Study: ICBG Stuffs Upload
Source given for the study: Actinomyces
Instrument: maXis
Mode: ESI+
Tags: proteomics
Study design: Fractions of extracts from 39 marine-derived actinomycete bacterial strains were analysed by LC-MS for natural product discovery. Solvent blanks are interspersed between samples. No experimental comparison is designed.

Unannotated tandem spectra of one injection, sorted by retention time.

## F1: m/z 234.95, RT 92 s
mass/charge & Abundance [%] \\
112.92 & 42 \\
120.95 & 29 \\
131.58 & 26 \\
133.90 & 28 \\
144.90 & 26 \\
150.97 & 45 \\
151.11 & 31 \\
153.32 & 23 \\
156.98 & 32 \\
168.93 & 92 \\
176.97 & 30 \\
177.92 & 30 \\
177.94 & 30 \\
181.98 & 34 \\
183.90 & 33 \\
191.94 & 32 \\
191.99 & 26 \\
196.93 & 29 \\
198.94 & 25 \\
198.96 & 32 \\
200.92 & 27 \\
200.94 & 83 \\
202.96 & 43 \\
208.93 & 26 \\
212.93 & 35 \\
216.94 & 100 \\
221.92 & 38 \\
234.95 & 66 \\

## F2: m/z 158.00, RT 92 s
mass/charge & Abundance [%] \\
97.96 & 31 \\
97.99 & 24 \\
98.46 & 35 \\
101.47 & 29 \\
106.97 & 36 \\
106.99 & 26 \\
109.25 & 9 \\
115.97 & 32 \\
116.93 & 27 \\
120.94 & 26 \\
121.94 & 5 \\
124.96 & 15 \\
124.97 & 49 \\
128.86 & 30 \\
133.98 & 100 \\
134.95 & 49 \\
134.97 & 33 \\
136.95 & 25 \\
138.90 & 14 \\
138.95 & 28 \\
140.87 & 30 \\
142.99 & 27 \\
143.49 & 40 \\
152.96 & 24 \\

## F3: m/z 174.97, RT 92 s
mass/charge & Abundance [%] \\
45.31 & 45 \\
59.73 & 30 \\
69.28 & 35 \\
74.67 & 38 \\
98.46 & 66 \\
115.97 & 31 \\
116.46 & 35 \\
116.98 & 39 \\
120.97 & 43 \\
122.95 & 45 \\
126.97 & 34 \\
127.94 & 43 \\
128.03 & 38 \\
133.98 & 55 \\
137.65 & 38 \\
138.95 & 70 \\
139.95 & 39 \\
140.96 & 28 \\
144.98 & 40 \\
152.95 & 39 \\
156.01 & 30 \\
156.96 & 66 \\
157.97 & 32 \\
158.97 & 38 \\
164.46 & 38 \\
164.93 & 32 \\
166.95 & 46 \\
174.97 & 100 \\

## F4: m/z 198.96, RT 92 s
mass/charge & Abundance [%] \\
48.29 & 22 \\
68.35 & 25 \\
82.25 & 25 \\
82.40 & 19 \\
87.91 & 29 \\
89.74 & 19 \\
116.93 & 19 \\
120.96 & 45 \\
122.95 & 25 \\
127.00 & 23 \\
133.06 & 23 \\
136.93 & 26 \\
138.96 & 36 \\
140.97 & 28 \\
145.47 & 21 \\
152.95 & 21 \\
156.96 & 65 \\
157.96 & 33 \\
157.99 & 20 \\
158.97 & 25 \\
161.96 & 27 \\
169.97 & 27 \\
170.93 & 21 \\
170.96 & 23 \\
174.97 & 100 \\
175.98 & 22 \\
176.98 & 30 \\
177.98 & 21 \\

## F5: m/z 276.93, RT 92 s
mass/charge & Abundance [%] \\
49.77 & 48 \\
71.58 & 38 \\
94.15 & 40 \\
134.95 & 100 \\
136.55 & 54 \\
152.95 & 81 \\
152.97 & 39 \\
158.02 & 39 \\
160.92 & 38 \\
162.94 & 61 \\
168.93 & 46 \\
170.98 & 54 \\
174.89 & 47 \\
174.98 & 53 \\
180.95 & 39 \\
182.95 & 48 \\
194.91 & 83 \\
197.95 & 55 \\
198.94 & 63 \\
198.97 & 45 \\
208.92 & 45 \\
212.92 & 40 \\
227.56 & 41 \\
234.95 & 90 \\
234.98 & 61 \\
239.95 & 49 \\
252.96 & 60 \\
257.90 & 40 \\

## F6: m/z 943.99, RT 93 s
mass/charge & Abundance [%] \\
405.15 & 14 \\
405.27 & 8 \\
433.47 & 22 \\
449.75 & 24 \\
451.49 & 25 \\
485.19 & 12 \\
498.56 & 8 \\
505.81 & 16 \\
626.23 & 31 \\
666.43 & 29 \\
703.19 & 27 \\
729.16 & 14 \\
751.73 & 4 \\
777.66 & 26 \\
780.65 & 27 \\
834.92 & 5 \\
838.14 & 9 \\
838.66 & 15 \\
902.03 & 14 \\
938.23 & 16 \\
943.86 & 33 \\
944.00 & 100 \\
944.09 & 26 \\

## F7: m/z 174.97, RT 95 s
mass/charge & Abundance [%] \\
70.06 & 37 \\
78.90 & 21 \\
97.75 & 23 \\
97.96 & 38 \\
98.96 & 26 \\
106.97 & 31 \\
106.99 & 29 \\
120.95 & 25 \\
120.98 & 27 \\
121.29 & 28 \\
121.95 & 23 \\
122.95 & 22 \\
128.93 & 29 \\
133.97 & 37 \\
134.95 & 27 \\
136.94 & 38 \\
138.96 & 27 \\
139.94 & 28 \\
140.95 & 25 \\
140.97 & 25 \\
142.98 & 30 \\
148.95 & 30 \\
150.02 & 21 \\
152.96 & 32 \\
156.96 & 69 \\
158.98 & 31 \\
172.96 & 36 \\
174.98 & 100 \\

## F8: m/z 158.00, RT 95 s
mass/charge & Abundance [%] \\
59.44 & 30 \\
88.95 & 30 \\
97.50 & 29 \\
97.96 & 29 \\
98.45 & 26 \\
98.96 & 40 \\
100.99 & 31 \\
106.93 & 28 \\
106.97 & 74 \\
107.96 & 34 \\
115.97 & 40 \\
116.03 & 9 \\
116.93 & 32 \\
118.97 & 31 \\
119.36 & 21 \\
120.93 & 30 \\
124.98 & 77 \\
129.75 & 30 \\
133.85 & 31 \\
133.98 & 100 \\
134.94 & 35 \\
134.98 & 16 \\
138.93 & 39 \\
138.95 & 20 \\
139.95 & 23 \\
142.98 & 42 \\
144.98 & 35 \\
157.96 & 30 \\

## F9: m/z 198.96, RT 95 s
mass/charge & Abundance [%] \\
58.06 & 48 \\
62.14 & 51 \\
74.49 & 49 \\
76.72 & 45 \\
82.00 & 55 \\
82.73 & 61 \\
102.41 & 60 \\
108.54 & 56 \\
116.49 & 44 \\
116.69 & 48 \\
116.98 & 46 \\
118.00 & 61 \\
120.95 & 51 \\
122.18 & 52 \\
122.95 & 48 \\
131.98 & 42 \\
134.94 & 91 \\
138.96 & 100 \\
138.98 & 53 \\
140.96 & 62 \\
156.97 & 51 \\
158.97 & 45 \\
162.93 & 45 \\
168.98 & 60 \\
174.98 & 48 \\
176.98 & 48 \\
177.98 & 47 \\
194.99 & 47 \\

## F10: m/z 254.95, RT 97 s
mass/charge & Abundance [%] \\
46.23 & 16 \\
51.11 & 20 \\
55.48 & 20 \\
96.96 & 13 \\
104.05 & 15 \\
106.03 & 14 \\
134.95 & 18 \\
151.64 & 13 \\
152.96 & 17 \\
158.10 & 15 \\
159.94 & 14 \\
160.91 & 13 \\
187.38 & 19 \\
198.93 & 100 \\
199.93 & 25 \\
200.92 & 15 \\
208.93 & 17 \\
212.94 & 20 \\
216.94 & 29 \\
217.93 & 14 \\
218.90 & 16 \\
219.04 & 17 \\
230.95 & 18 \\
234.95 & 87 \\
235.95 & 25 \\
236.95 & 22 \\
241.93 & 14 \\
252.96 & 65 \\

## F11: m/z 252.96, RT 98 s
mass/charge & Abundance [%] \\
51.38 & 15 \\
56.00 & 16 \\
86.53 & 15 \\
101.58 & 19 \\
121.95 & 15 \\
124.31 & 18 \\
133.03 & 14 \\
138.96 & 15 \\
170.96 & 14 \\
176.13 & 17 \\
180.92 & 16 \\
180.95 & 17 \\
183.91 & 14 \\
191.95 & 15 \\
194.91 & 15 \\
195.91 & 15 \\
198.93 & 35 \\
200.58 & 16 \\
200.92 & 17 \\
201.96 & 19 \\
216.94 & 48 \\
216.96 & 26 \\
230.93 & 14 \\
231.58 & 15 \\
234.95 & 100 \\
235.96 & 16 \\
236.94 & 18 \\
240.94 & 17 \\

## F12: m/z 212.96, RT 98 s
mass/charge & Abundance [%] \\
104.96 & 28 \\
106.97 & 34 \\
107.47 & 34 \\
111.85 & 25 \\
115.97 & 43 \\
120.96 & 26 \\
124.97 & 36 \\
133.98 & 100 \\
134.94 & 34 \\
135.94 & 25 \\
136.96 & 28 \\
138.12 & 25 \\
142.47 & 35 \\
142.98 & 30 \\
142.99 & 30 \\
143.68 & 29 \\
149.59 & 26 \\
151.98 & 36 \\
156.97 & 37 \\
161.91 & 32 \\
163.97 & 34 \\
164.97 & 26 \\
168.00 & 27 \\
172.96 & 64 \\
174.97 & 28 \\
175.00 & 28 \\
198.00 & 29 \\
212.92 & 32 \\

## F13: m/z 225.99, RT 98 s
mass/charge & Abundance [%] \\
104.96 & 50 \\
116.93 & 42 \\
120.96 & 41 \\
122.95 & 48 \\
123.95 & 42 \\
134.94 & 53 \\
135.94 & 47 \\
136.94 & 51 \\
141.38 & 49 \\
145.57 & 46 \\
148.95 & 55 \\
150.87 & 47 \\
152.95 & 40 \\
154.12 & 46 \\
156.97 & 100 \\
158.92 & 42 \\
162.97 & 61 \\
172.99 & 56 \\
174.99 & 55 \\
179.97 & 38 \\
184.01 & 42 \\
184.97 & 39 \\
186.93 & 38 \\
194.94 & 54 \\
196.92 & 43 \\
203.93 & 47 \\
208.93 & 44 \\
211.52 & 58 \\

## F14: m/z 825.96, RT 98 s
mass/charge & Abundance [%] \\
123.99 & 30 \\
232.91 & 17 \\
254.93 & 32 \\
351.41 & 25 \\
354.44 & 21 \\
356.88 & 24 \\
396.47 & 26 \\
445.95 & 21 \\
451.97 & 26 \\
547.63 & 18 \\
563.90 & 19 \\
563.96 & 15 \\
579.92 & 20 \\
584.31 & 33 \\
597.24 & 20 \\
605.74 & 24 \\
614.05 & 31 \\
654.73 & 25 \\
680.70 & 24 \\
691.99 & 22 \\
692.67 & 23 \\
693.92 & 23 \\
742.22 & 15 \\
753.65 & 15 \\
790.63 & 18 \\
807.97 & 21 \\
821.99 & 21 \\
825.97 & 100 \\

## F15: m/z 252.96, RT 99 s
mass/charge & Abundance [%] \\
47.38 & 16 \\
63.72 & 16 \\
68.61 & 16 \\
98.74 & 15 \\
148.92 & 19 \\
163.97 & 19 \\
167.91 & 17 \\
174.64 & 23 \\
180.83 & 17 \\
180.92 & 27 \\
184.88 & 20 \\
185.90 & 15 \\
192.94 & 15 \\
194.91 & 16 \\
198.93 & 69 \\
199.21 & 25 \\
199.92 & 20 \\
200.92 & 27 \\
202.94 & 22 \\
216.94 & 23 \\
218.93 & 29 \\
222.43 & 19 \\
234.95 & 100 \\
236.17 & 17 \\
236.96 & 20 \\
236.99 & 16 \\
240.45 & 17 \\
252.95 & 26 \\

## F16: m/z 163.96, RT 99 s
mass/charge & Abundance [%] \\
49.30 & 4 \\
49.33 & 20 \\
88.96 & 36 \\
89.95 & 26 \\
97.00 & 15 \\
98.76 & 30 \\
102.05 & 14 \\
102.51 & 33 \\
106.97 & 37 \\
112.99 & 30 \\
113.59 & 16 \\
115.97 & 77 \\
120.94 & 46 \\
124.97 & 35 \\
125.98 & 28 \\
133.98 & 100 \\
134.98 & 26 \\
135.72 & 17 \\
138.95 & 33 \\
142.98 & 41 \\
143.48 & 41 \\
145.95 & 39 \\
146.97 & 47 \\
156.97 & 41 \\
163.96 & 41 \\

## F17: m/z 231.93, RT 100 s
mass/charge & Abundance [%] \\
70.18 & 36 \\
96.93 & 90 \\
118.15 & 78 \\
132.90 & 100 \\
140.98 & 93 \\
150.94 & 72 \\
151.46 & 86 \\
157.91 & 100 \\
160.90 & 74 \\
167.43 & 19 \\
168.93 & 64 \\
169.95 & 74 \\
174.99 & 69 \\
178.93 & 71 \\
180.91 & 71 \\
180.93 & 59 \\
182.90 & 62 \\
183.44 & 84 \\
186.94 & 67 \\
191.95 & 93 \\
198.92 & 76 \\
205.90 & 55 \\
207.88 & 66 \\
212.92 & 88 \\
219.64 & 38 \\
220.89 & 36 \\

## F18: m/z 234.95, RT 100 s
mass/charge & Abundance [%] \\
96.71 & 19 \\
97.96 & 20 \\
104.96 & 18 \\
105.92 & 17 \\
113.22 & 20 \\
118.12 & 24 \\
118.98 & 19 \\
133.92 & 22 \\
134.94 & 17 \\
140.97 & 17 \\
142.95 & 17 \\
148.93 & 18 \\
149.90 & 19 \\
150.93 & 18 \\
163.98 & 26 \\
174.99 & 20 \\
176.90 & 20 \\
180.92 & 70 \\
181.92 & 18 \\
186.94 & 17 \\
193.46 & 22 \\
193.94 & 21 \\
198.93 & 44 \\
204.93 & 20 \\
212.92 & 23 \\
216.94 & 33 \\
217.93 & 18 \\
234.95 & 100 \\

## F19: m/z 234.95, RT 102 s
mass/charge & Abundance [%] \\
79.56 & 17 \\
94.37 & 17 \\
95.34 & 20 \\
109.06 & 19 \\
122.97 & 19 \\
128.99 & 21 \\
133.98 & 23 \\
138.96 & 18 \\
139.42 & 18 \\
146.91 & 19 \\
151.93 & 19 \\
153.95 & 18 \\
163.92 & 20 \\
168.92 & 33 \\
178.91 & 30 \\
180.92 & 59 \\
181.91 & 19 \\
184.86 & 17 \\
194.77 & 20 \\
198.93 & 89 \\
200.92 & 18 \\
200.94 & 18 \\
203.93 & 19 \\
203.95 & 20 \\
204.94 & 18 \\
216.94 & 48 \\
231.96 & 23 \\
234.95 & 100 \\

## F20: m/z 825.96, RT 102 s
mass/charge & Abundance [%] \\
299.98 & 29 \\
317.88 & 29 \\
322.13 & 27 \\
337.90 & 27 \\
339.91 & 9 \\
388.86 & 4 \\
409.94 & 39 \\
449.93 & 13 \\
450.92 & 24 \\
469.93 & 21 \\
543.97 & 21 \\
582.94 & 32 \\
583.92 & 35 \\
664.69 & 24 \\
700.74 & 19 \\
704.35 & 22 \\
722.13 & 8 \\
726.79 & 21 \\
752.72 & 22 \\
792.58 & 14 \\
822.02 & 27 \\
825.96 & 100 \\

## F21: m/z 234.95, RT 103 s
mass/charge & Abundance [%] \\
47.05 & 31 \\
55.05 & 33 \\
90.98 & 24 \\
120.97 & 23 \\
130.17 & 23 \\
132.91 & 38 \\
134.91 & 29 \\
138.92 & 27 \\
151.42 & 27 \\
152.12 & 23 \\
161.96 & 25 \\
173.95 & 26 \\
175.01 & 23 \\
178.92 & 24 \\
180.93 & 57 \\
181.39 & 25 \\
186.94 & 42 \\
191.95 & 23 \\
198.93 & 65 \\
200.92 & 32 \\
200.96 & 27 \\
208.93 & 31 \\
215.26 & 28 \\
216.94 & 100 \\
218.93 & 34 \\
222.94 & 24 \\
230.93 & 24 \\
234.95 & 80 \\

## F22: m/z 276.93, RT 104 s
mass/charge & Abundance [%] \\
61.80 & 66 \\
99.43 & 42 \\
117.93 & 48 \\
127.61 & 66 \\
134.94 & 51 \\
162.94 & 46 \\
163.94 & 56 \\
170.97 & 46 \\
198.93 & 55 \\
209.43 & 49 \\
212.48 & 56 \\
213.91 & 97 \\
214.91 & 62 \\
216.94 & 44 \\
224.91 & 57 \\
228.90 & 53 \\
229.94 & 64 \\
230.92 & 46 \\
234.95 & 97 \\
234.95 & 100 \\
236.05 & 42 \\
236.96 & 80 \\
237.91 & 53 \\
238.42 & 48 \\
243.42 & 56 \\
248.95 & 57 \\
252.97 & 53 \\
256.63 & 65 \\

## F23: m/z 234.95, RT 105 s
mass/charge & Abundance [%] \\
52.96 & 38 \\
55.56 & 46 \\
85.25 & 41 \\
104.96 & 47 \\
120.96 & 45 \\
122.95 & 46 \\
122.97 & 45 \\
142.16 & 39 \\
150.96 & 42 \\
152.95 & 44 \\
161.93 & 40 \\
168.92 & 98 \\
174.98 & 42 \\
175.74 & 41 \\
180.91 & 61 \\
180.92 & 47 \\
180.93 & 63 \\
183.91 & 43 \\
195.94 & 47 \\
197.90 & 45 \\
198.90 & 48 \\
198.93 & 62 \\
200.95 & 46 \\
213.94 & 53 \\
216.94 & 100 \\
217.43 & 47 \\
231.95 & 62 \\
234.95 & 79 \\

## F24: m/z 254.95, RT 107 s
mass/charge & Abundance [%] \\
72.51 & 23 \\
77.45 & 16 \\
107.82 & 16 \\
120.95 & 14 \\
138.96 & 15 \\
149.10 & 17 \\
158.66 & 17 \\
168.93 & 18 \\
169.94 & 18 \\
172.42 & 14 \\
174.60 & 18 \\
176.90 & 21 \\
180.93 & 15 \\
181.91 & 16 \\
183.92 & 25 \\
184.92 & 14 \\
193.91 & 16 \\
198.93 & 100 \\
212.92 & 19 \\
216.94 & 38 \\
216.97 & 14 \\
230.93 & 15 \\
233.44 & 17 \\
234.95 & 80 \\
237.94 & 17 \\
239.95 & 20 \\
248.94 & 21 \\
252.96 & 34 \\

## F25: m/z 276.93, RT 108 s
mass/charge & Abundance [%] \\
67.97 & 32 \\
93.85 & 23 \\
124.21 & 29 \\
134.94 & 100 \\
134.97 & 42 \\
138.96 & 31 \\
170.96 & 24 \\
180.93 & 38 \\
180.95 & 24 \\
182.93 & 38 \\
188.98 & 33 \\
194.91 & 37 \\
195.41 & 33 \\
198.93 & 25 \\
198.97 & 56 \\
199.93 & 37 \\
200.93 & 27 \\
212.93 & 31 \\
216.94 & 27 \\
217.88 & 25 \\
229.99 & 25 \\
232.29 & 29 \\
235.95 & 31 \\
239.94 & 26 \\
246.92 & 31 \\
252.93 & 31 \\
253.02 & 32 \\
272.89 & 26 \\

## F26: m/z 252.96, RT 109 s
mass/charge & Abundance [%] \\
55.28 & 9 \\
101.84 & 10 \\
120.88 & 8 \\
134.94 & 14 \\
142.02 & 10 \\
156.80 & 10 \\
168.45 & 9 \\
170.96 & 8 \\
172.59 & 9 \\
173.93 & 9 \\
178.96 & 10 \\
180.92 & 24 \\
180.95 & 8 \\
182.42 & 8 \\
198.93 & 70 \\
199.92 & 9 \\
200.92 & 20 \\
208.92 & 27 \\
210.92 & 8 \\
216.94 & 54 \\
217.94 & 14 \\
218.94 & 13 \\
234.95 & 100 \\
235.95 & 29 \\
236.95 & 11 \\
244.92 & 8 \\
245.96 & 10 \\
252.95 & 21 \\

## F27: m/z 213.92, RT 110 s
mass/charge & Abundance [%] \\
50.30 & 32 \\
59.09 & 26 \\
67.58 & 30 \\
88.96 & 29 \\
97.96 & 31 \\
107.47 & 26 \\
107.96 & 35 \\
112.94 & 34 \\
115.92 & 40 \\
115.97 & 36 \\
116.47 & 35 \\
124.97 & 100 \\
129.76 & 28 \\
133.98 & 27 \\
134.90 & 29 \\
134.95 & 27 \\
134.98 & 26 \\
136.94 & 27 \\
142.98 & 70 \\
144.45 & 31 \\
152.96 & 28 \\
162.08 & 33 \\
163.97 & 46 \\
169.97 & 44 \\
174.99 & 32 \\
184.97 & 34 \\
194.91 & 35 \\
195.67 & 29 \\

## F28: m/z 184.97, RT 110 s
mass/charge & Abundance [%] \\
50.08 & 40 \\
75.39 & 45 \\
88.95 & 36 \\
89.46 & 43 \\
97.96 & 39 \\
98.46 & 81 \\
98.96 & 43 \\
106.97 & 32 \\
107.47 & 38 \\
115.97 & 63 \\
117.07 & 35 \\
120.96 & 37 \\
123.99 & 38 \\
124.98 & 100 \\
132.90 & 32 \\
133.93 & 42 \\
133.98 & 92 \\
134.94 & 32 \\
134.98 & 40 \\
136.33 & 42 \\
138.96 & 51 \\
142.98 & 69 \\
143.98 & 37 \\
155.46 & 34 \\
156.97 & 59 \\
175.96 & 36 \\
175.98 & 37 \\
176.97 & 34 \\

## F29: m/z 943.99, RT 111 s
mass/charge & Abundance [%] \\
149.87 & 5 \\
329.47 & 48 \\
377.85 & 37 \\
451.62 & 12 \\
451.96 & 12 \\
480.47 & 25 \\
480.50 & 29 \\
482.48 & 55 \\
491.94 & 35 \\
578.20 & 16 \\
580.79 & 40 \\
677.98 & 43 \\
679.40 & 40 \\
707.63 & 24 \\
722.72 & 26 \\
728.99 & 15 \\
729.61 & 23 \\
822.68 & 29 \\
868.64 & 28 \\
902.04 & 26 \\
902.23 & 16 \\
943.98 & 100 \\
944.27 & 29 \\

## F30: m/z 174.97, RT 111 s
mass/charge & Abundance [%] \\
58.87 & 8 \\
61.04 & 21 \\
70.70 & 30 \\
79.56 & 26 \\
88.95 & 48 \\
94.57 & 17 \\
115.97 & 29 \\
116.97 & 19 \\
118.94 & 25 \\
120.94 & 43 \\
122.95 & 23 \\
133.98 & 26 \\
134.10 & 20 \\
134.94 & 31 \\
135.97 & 18 \\
136.95 & 13 \\
138.95 & 96 \\
139.95 & 23 \\
142.98 & 30 \\
152.95 & 45 \\
156.96 & 89 \\
156.99 & 22 \\
157.96 & 19 \\
158.98 & 28 \\
163.96 & 27 \\
172.84 & 21 \\
174.97 & 100 \\
175.15 & 16 \\
